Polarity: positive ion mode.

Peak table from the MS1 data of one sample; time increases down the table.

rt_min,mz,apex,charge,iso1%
9.50,332.335,1.5e4,-,-
9.50,338.346,1.1e4,1,25
9.50,393.211,7.4e3,-,-
9.50,167.993,6.0e3,-,-
9.50,141.001,5.3e3,-,-
9.53,125.084,1.9e4,-,-
9.53,625.396,2.9e3,-,-
9.55,109.075,5.4e3,-,-
9.56,553.388,1.8e4,1,29
9.56,166.107,5.2e3,-,-
9.56,531.405,8.2e3,-,-
9.57,229.139,6.8e3,-,-
9.59,166.103,5.5e3,-,-
9.60,236.070,3.6e3,-,-
9.62,217.104,8.7e3,-,-
9.65,229.142,6.4e3,-,-
9.68,229.139,6.3e3,-,-
9.75,248.055,3.3e3,-,-
9.76,429.371,4.4e3,-,-
9.76,236.070,4.1e3,-,-
9.77,166.102,5.4e3,-,-
9.80,532.383,5.1e3,-,-
9.80,781.558,2.8e3,-,-
9.84,229.139,6.4e3,-,-
9.85,123.091,1.1e4,-,-
9.91,137.107,3.5e3,-,-
9.93,738.544,4.2e3,-,-
9.95,236.073,3.9e3,-,-
10.00,216.920,2.2e4,-,-
10.00,312.330,9.5e3,-,-
10.00,310.314,8.1e3,-,-
10.00,167.995,5.2e3,-,-
10.00,280.096,4.4e3,-,-
10.01,405.260,1.0e4,1,26
10.01,194.153,8.5e3,-,-
10.01,229.139,7.7e3,-,-
10.01,166.105,6.1e3,-,-
10.01,236.070,4.9e3,-,-
10.01,810.595,3.9e3,1,53
10.01,620.435,3.8e3,-,-
10.01,493.312,1.1e4,-,-
10.02,218.151,2.8e3,-,-
10.04,217.104,9.4e3,-,-
10.06,279.092,8.1e3,-,-
10.08,532.385,5.9e3,-,-
10.15,518.492,1.6e4,1,31
10.16,558.484,2.2e4,1,34
10.16,532.469,8.3e3,1,27
10.16,488.357,4.6e3,-,-
10.16,492.479,8.0e3,1,32
10.18,236.073,4.1e3,-,-
10.21,445.364,3.1e3,1,35
10.23,247.167,2.9e3,-,-
10.23,166.106,5.7e3,-,-
10.23,532.385,5.5e3,1,40
10.25,226.952,3.1e3,-,-
10.37,236.070,4.5e3,-,-
10.37,236.073,4.5e3,-,-
10.41,532.378,4.9e3,-,-
10.42,229.139,6.7e3,-,-
10.42,226.948,3.2e3,-,-
10.43,217.104,9.3e3,-,-
10.44,166.106,5.4e3,-,-
10.48,220.023,6.1e3,1,12
10.50,216.920,2.4e4,-,-
10.50,310.313,8.1e3,-,-
10.50,393.212,6.5e3,-,-
10.50,280.097,4.9e3,-,-
10.50,382.313,2.8e3,-,-
10.51,111.091,9.3e3,1,9
10.51,150.102,5.8e3,-,-
10.52,97.076,5.0e3,-,-
10.52,370.356,3.7e3,-,-
10.53,724.564,4.0e3,-,-
10.56,102.128,2.5e4,1,6
10.57,437.194,5.2e3,1,25
10.57,338.339,3.4e3,-,-
10.57,218.151,4.9e3,-,-
10.57,534.485,2.9e3,-,-
10.58,149.931,9.5e3,-,-
10.58,326.875,5.4e3,1,13
10.58,177.112,2.9e3,-,-
10.58,118.122,2.2e4,-,-
10.58,106.059,2.2e4,-,-
10.58,669.415,2.2e4,1,31
10.58,158.963,2.1e4,-,-
10.58,359.239,1.2e4,1,15
10.58,121.966,1.1e4,-,-
10.58,713.442,1.1e4,-,-
10.58,138.102,6.2e3,-,-
10.58,441.297,4.0e3,1,21
10.58,447.904,3.2e3,-,-
10.58,642.576,3.0e3,1,46
10.58,337.104,2.9e3,-,-
10.59,165.112,2.3e4,-,-
10.59,217.104,1.0e4,-,-
10.59,148.087,1.0e4,-,-
10.59,189.113,5.6e3,-,-
10.59,162.102,3.5e3,-,-
10.59,207.123,3.2e3,-,-
10.59,305.155,2.6e4,-,-
10.59,802.533,1.8e4,-,-
10.59,213.114,3.4e3,-,-
10.60,836.609,2.6e4,1,33
10.60,912.524,1.9e4,-,-
10.60,797.514,1.6e4,-,-
10.60,721.473,1.4e4,-,-
10.60,818.596,1.3e4,1,34
10.60,964.529,1.1e4,-,-
10.60,896.544,1.1e4,-,-
10.60,856.573,8.7e3,-,-
10.60,309.089,7.7e3,-,-
10.60,860.614,6.4e3,-,-
10.60,858.588,5.6e3,-,-
10.60,273.914,2.5e4,-,-
10.60,764.544,2.3e4,1,48
10.60,198.940,2.2e4,-,-
10.60,842.520,2.1e4,1,49
10.60,750.043,2.0e4,-,-
10.60,494.809,2.0e4,-,-
10.60,791.558,2.0e4,2,87
10.60,793.068,2.0e4,-,-
10.60,730.523,1.8e4,-,-
10.60,870.539,1.5e4,-,-
10.60,385.901,1.5e4,-,-
10.60,257.939,1.1e4,-,-
10.60,218.911,9.4e3,-,-
10.60,401.766,8.9e3,-,-
10.60,216.950,8.8e3,-,-
10.60,346.259,7.7e3,-,-
10.60,785.068,7.2e3,-,-
10.60,820.617,7.2e3,-,-
10.60,373.272,6.9e3,-,-
10.60,223.987,6.6e3,-,-
10.60,747.483,4.8e3,-,-
10.61,702.544,2.5e4,-,-
10.61,395.757,2.3e4,2,40
10.61,815.692,2.1e4,1,36
10.61,700.526,2.1e4,-,-
10.61,463.742,2.1e4,2,44
10.61,577.520,2.1e4,1,49
10.61,404.784,2.0e4,2,53
10.61,776.555,2.0e4,1,73
10.61,424.778,2.0e4,2,42
10.61,380.268,2.0e4,2,37
10.61,410.761,1.8e4,2,47
10.61,386.761,1.5e4,-,-
10.61,383.788,1.5e4,2,69
10.61,405.787,1.5e4,2,62
10.61,689.555,1.4e4,1,50
10.61,477.757,1.3e4,-,-
10.61,385.281,1.3e4,-,-
10.61,743.528,1.3e4,-,-
10.61,707.547,1.2e4,-,-
10.61,364.257,1.2e4,-,-
10.61,381.742,1.2e4,2,43
10.61,426.318,1.2e4,2,53
10.61,772.058,1.2e4,1,54
10.61,717.584,1.2e4,-,-
10.61,701.538,1.1e4,-,-
10.61,797.622,1.1e4,-,-
10.61,729.582,1.1e4,-,-
10.61,361.271,1.0e4,-,-
10.61,362.757,9.6e3,-,-
10.61,336.219,9.3e3,-,-
10.61,766.052,8.7e3,-,-
10.61,838.625,8.6e3,-,-
10.61,529.727,7.8e3,-,-
10.61,822.638,7.7e3,-,-
10.61,611.539,7.5e3,-,-
10.61,473.733,7.5e3,-,-
10.61,360.219,7.2e3,-,-
10.61,758.039,7.0e3,-,-
10.61,360.848,6.9e3,-,-
10.61,369.741,6.4e3,-,-
10.61,738.526,6.3e3,-,-
10.61,786.068,6.3e3,-,-
10.61,599.500,5.9e3,-,-
10.61,803.513,5.8e3,-,-
10.61,387.274,5.7e3,-,-
10.61,450.735,5.6e3,-,-
10.61,457.260,5.5e3,-,-
10.61,303.220,5.4e3,-,-
10.61,502.498,5.2e3,-,-
10.61,866.512,5.0e3,-,-
10.61,775.033,4.9e3,-,-
10.61,377.738,4.7e3,-,-
10.61,739.460,4.3e3,-,-
10.61,475.214,4.2e3,-,-
10.61,423.737,4.1e3,-,-
10.61,407.758,2.6e4,2,44
10.61,627.531,2.1e4,1,44
10.61,421.228,1.7e4,2,49
10.61,601.517,1.5e4,1,44
10.61,575.506,1.5e4,1,44
10.61,716.513,1.2e4,-,-
10.61,476.308,1.1e4,-,-
10.61,242.913,1.1e4,-,-
10.61,605.550,1.1e4,1,35
10.61,422.229,1.1e4,-,-
10.61,379.755,1.0e4,-,-
10.61,143.979,1.0e4,-,-
10.61,370.248,9.5e3,-,-
10.61,408.771,9.2e3,-,-
10.61,370.749,9.0e3,-,-
10.61,407.251,8.9e3,-,-
10.61,331.842,8.8e3,-,-
10.61,490.812,8.4e3,-,-
10.61,299.887,8.2e3,-,-
10.61,394.749,8.1e3,2,56
10.61,736.586,6.6e3,-,-
10.61,860.505,6.0e3,-,-
10.61,481.228,5.6e3,-,-
10.61,264.268,5.5e3,-,-
10.61,382.747,5.5e3,-,-
10.61,788.040,4.7e3,-,-
10.62,287.888,2.5e4,-,-
10.62,247.894,2.1e4,-,-
10.62,347.817,1.5e4,-,-
10.62,100.957,1.4e4,-,-
10.62,420.764,1.1e4,-,-
10.62,575.498,1.1e4,1,58
10.62,471.729,7.0e3,2,77
10.62,480.721,4.5e3,-,-
10.62,625.515,4.1e3,-,-
10.62,479.722,3.3e3,-,-
10.62,335.167,1.3e4,-,-
10.62,167.985,8.7e3,-,-
10.62,129.953,7.0e3,-,-
10.62,466.215,4.5e3,-,-
10.62,135.991,4.4e3,-,-
10.62,300.890,3.4e3,-,-
10.62,325.868,3.3e3,-,-
10.62,490.219,2.9e3,-,-
10.63,124.957,1.6e4,-,-
10.63,261.888,8.4e3,-,-
10.63,955.432,8.2e3,-,-
10.63,259.892,7.9e3,-,-
10.63,951.420,7.9e3,-,-
10.63,173.929,5.1e3,-,-
10.63,981.448,4.7e3,-,-
10.63,327.199,3.7e3,-,-
10.63,263.888,3.5e3,-,-
10.63,369.350,2.3e4,1,25
10.63,943.397,2.1e4,1,39
10.63,225.911,1.7e4,-,-
10.63,115.963,1.3e4,-,-
10.63,941.393,9.5e3,-,-
10.63,303.882,8.3e3,-,-
10.63,969.412,7.3e3,-,-
10.63,238.943,6.9e3,-,-
10.63,243.922,6.1e3,-,-
10.63,176.953,5.3e3,-,-
10.63,213.888,4.9e3,-,-
10.63,155.975,4.9e3,-,-
10.63,189.113,4.1e3,-,-
10.63,279.859,3.9e3,-,-
10.64,174.954,2.4e4,-,-
10.64,126.969,1.2e4,-,-
10.64,133.927,1.1e4,-,-
10.64,125.082,1.0e4,-,-
10.64,261.891,7.8e3,-,-
10.64,254.915,7.5e3,-,-
10.64,231.904,5.8e3,-,-
10.64,156.984,5.7e3,-,-
10.64,197.915,5.5e3,-,-
10.64,149.081,4.9e3,-,-
10.64,277.856,4.8e3,-,-
10.64,245.914,4.8e3,-,-
10.64,296.859,3.9e3,-,-
10.64,217.101,3.4e3,-,-
10.64,100.510,3.4e3,-,-
10.64,90.507,2.1e4,-,-
10.64,111.983,2.1e4,-,-
10.64,247.167,1.5e4,-,-
10.64,91.505,8.9e3,-,-
10.64,99.513,7.7e3,-,-
10.64,259.895,7.4e3,-,-
10.64,163.098,7.2e3,-,-
10.64,127.967,7.2e3,-,-
10.64,108.961,5.9e3,-,-
10.64,148.087,5.5e3,-,-
10.64,201.975,4.8e3,-,-
10.64,117.959,4.4e3,-,-
10.64,293.855,2.9e3,-,-
10.64,195.992,2.9e3,-,-
10.65,186.955,7.9e3,-,-
10.65,136.463,5.0e3,-,-
10.65,294.861,4.0e3,-,-
10.65,184.984,3.6e3,-,-
10.65,127.457,3.3e3,-,-
10.65,69.993,3.3e3,-,-
10.65,101.950,2.9e3,-,-
10.66,258.887,1.6e4,-,-
10.66,98.513,9.4e3,-,-
10.66,278.891,9.0e3,-,-
10.66,165.112,7.6e3,-,-
10.66,149.955,6.5e3,-,-
10.66,90.009,4.8e3,-,-
10.66,88.509,3.0e3,-,-
10.66,247.891,1.8e4,-,-
10.66,68.994,1.3e4,-,-
10.66,61.008,8.0e3,-,-
10.66,299.891,4.7e3,-,-
10.66,90.007,4.4e3,-,-
10.66,72.938,3.1e3,-,-
10.67,276.895,1.2e4,-,-
10.67,215.924,4.2e3,-,-
10.67,118.065,1.1e4,-,-
10.67,73.532,4.1e3,-,-
10.67,256.951,3.9e3,-,-
10.67,243.919,3.3e3,-,-
10.68,275.888,1.5e4,-,-
10.68,244.946,5.0e3,-,-
10.68,189.963,4.3e3,-,-
10.68,82.014,6.0e3,-,-
10.68,167.549,4.0e3,-,-
10.69,219.899,2.6e4,-,-
10.69,112.956,2.0e4,-,-
10.69,176.971,6.5e3,-,-
10.69,156.041,5.9e3,2,18
10.70,239.966,1.3e4,-,-
10.70,392.814,1.1e4,-,-
10.70,344.875,3.7e3,-,-
10.70,260.925,2.2e4,-,-
10.70,167.012,2.1e4,-,-
10.70,154.003,4.0e3,-,-
10.70,372.868,3.6e3,-,-
10.71,272.933,7.1e3,-,-
10.71,273.951,6.1e3,-,-
10.71,237.907,5.5e3,-,-
10.71,89.940,4.1e3,-,-
10.71,56.966,3.7e3,-,-
10.71,297.875,7.5e3,-,-
10.71,168.022,3.7e3,-,-
10.72,236.939,9.0e3,-,-
10.72,123.040,1.4e4,-,-
10.72,185.115,4.5e3,-,-
10.72,282.907,3.2e3,-,-
10.73,208.943,2.5e4,-,-
10.73,171.992,1.4e4,-,-
10.73,257.975,3.8e3,-,-
10.73,148.976,6.0e3,-,-
10.74,131.969,7.8e3,-,-
10.75,102.013,3.2e3,-,-
10.75,259.895,3.7e3,-,-
10.79,261.895,4.1e3,-,-
10.82,261.898,4.2e3,-,-
10.82,218.974,1.0e4,-,-
10.82,302.925,6.0e3,-,-
10.83,199.976,3.8e3,-,-
10.86,318.898,7.3e3,-,-
10.86,307.907,4.3e3,-,-
10.86,236.073,5.0e3,-,-
10.87,175.535,3.1e3,-,-
10.88,259.895,6.6e3,-,-
10.90,277.870,3.3e3,-,-
10.90,157.464,2.9e3,-,-
10.91,158.482,2.9e3,-,-
10.91,252.971,2.8e3,-,-
10.93,166.470,4.3e3,-,-
10.94,259.895,7.5e3,-,-
10.94,210.936,2.9e3,-,-
10.95,234.946,5.7e3,-,-
10.95,219.899,5.8e3,-,-
10.95,152.995,3.3e3,-,-
10.96,155.990,4.1e3,-,-
10.96,334.870,5.8e3,-,-
10.96,145.955,4.8e3,-,-
10.97,272.929,3.0e3,-,-
10.97,273.951,6.7e3,-,-
10.97,219.896,6.0e3,-,-
10.97,260.925,4.8e3,-,-
10.99,295.884,3.1e3,-,-
10.99,246.861,2.9e3,-,-
11.00,88.953,1.9e4,-,-
11.00,350.836,7.9e3,-,-
11.00,280.096,7.2e3,-,-
11.00,220.876,7.1e3,-,-
11.00,77.038,6.8e3,-,-
11.00,100.117,2.9e3,-,-
11.01,287.888,1.7e4,-,-
11.01,200.995,1.1e4,-,-
11.01,234.949,5.6e3,-,-
11.01,307.904,5.2e3,-,-
11.01,323.878,5.0e3,-,-
11.01,186.957,3.9e3,-,-
11.01,325.915,3.3e3,-,-
11.02,111.969,8.9e3,-,-
11.02,336.909,3.8e3,-,-
11.03,155.989,4.0e3,-,-
11.05,234.946,5.3e3,-,-
11.05,219.899,4.8e3,-,-
11.05,295.880,3.3e3,-,-
11.05,195.962,4.5e3,-,-
11.05,261.898,4.0e3,-,-
11.06,277.870,3.6e3,-,-
11.08,236.942,6.8e3,-,-
11.08,142.081,6.1e3,-,-
11.11,236.073,1.8e4,-,-
